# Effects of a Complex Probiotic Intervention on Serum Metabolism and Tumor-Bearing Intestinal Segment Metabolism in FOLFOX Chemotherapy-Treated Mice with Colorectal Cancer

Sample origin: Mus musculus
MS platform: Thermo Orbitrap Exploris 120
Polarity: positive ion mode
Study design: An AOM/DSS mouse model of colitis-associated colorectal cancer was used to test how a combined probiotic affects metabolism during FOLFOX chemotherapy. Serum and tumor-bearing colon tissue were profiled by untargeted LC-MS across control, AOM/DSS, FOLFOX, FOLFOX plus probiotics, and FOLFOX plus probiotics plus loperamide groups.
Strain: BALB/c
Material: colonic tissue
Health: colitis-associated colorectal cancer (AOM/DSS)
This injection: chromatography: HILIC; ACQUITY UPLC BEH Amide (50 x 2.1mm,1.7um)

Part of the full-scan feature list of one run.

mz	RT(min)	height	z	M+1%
278.160	4.06	1.4e5	-	-
156.963	4.06	1.2e5	-	-
404.212	4.06	1.2e5	-	-
284.135	4.06	1.1e5	-	-
175.108	4.06	1.1e5	-	-
89.071	4.06	1.1e5	-	-
261.119	4.07	4.1e5	-	-
430.193	4.07	2.9e5	-	-
332.156	4.07	1.4e5	-	-
363.187	4.07	1.4e5	-	-
318.177	4.07	1.1e5	-	-
379.037	4.08	1.8e6	-	-
373.030	4.08	9.9e5	-	-
292.114	4.08	9.1e5	-	-
395.011	4.08	8.8e5	-	-
203.102	4.08	4.8e5	-	-
411.745	4.08	4.4e5	2	53
426.048	4.08	4.1e5	1	15
370.052	4.08	3.8e5	-	-
477.004	4.08	3.5e5	-	-
221.113	4.08	2.9e5	-	-
126.102	4.08	2.5e5	-	-
492.979	4.08	1.9e5	-	-
98.984	4.08	1.4e5	-	-
568.184	4.08	1.4e5	-	-
92.070	4.08	1.3e5	-	-
468.094	4.08	1.1e5	-	-
324.059	4.09	6.0e5	-	-
247.129	4.09	2.3e5	-	-
120.011	4.09	1.8e5	-	-
332.131	4.09	1.5e5	-	-
351.158	4.09	1.4e5	-	-
143.081	4.09	1.3e5	-	-
329.157	4.09	1.1e5	-	-
270.119	4.09	1.0e5	-	-
112.050	4.10	1.8e5	-	-
214.969	4.10	1.4e5	-	-
392.034	4.10	1.1e5	-	-
216.985	4.12	8.3e5	-	-
232.958	4.12	4.1e5	-	-
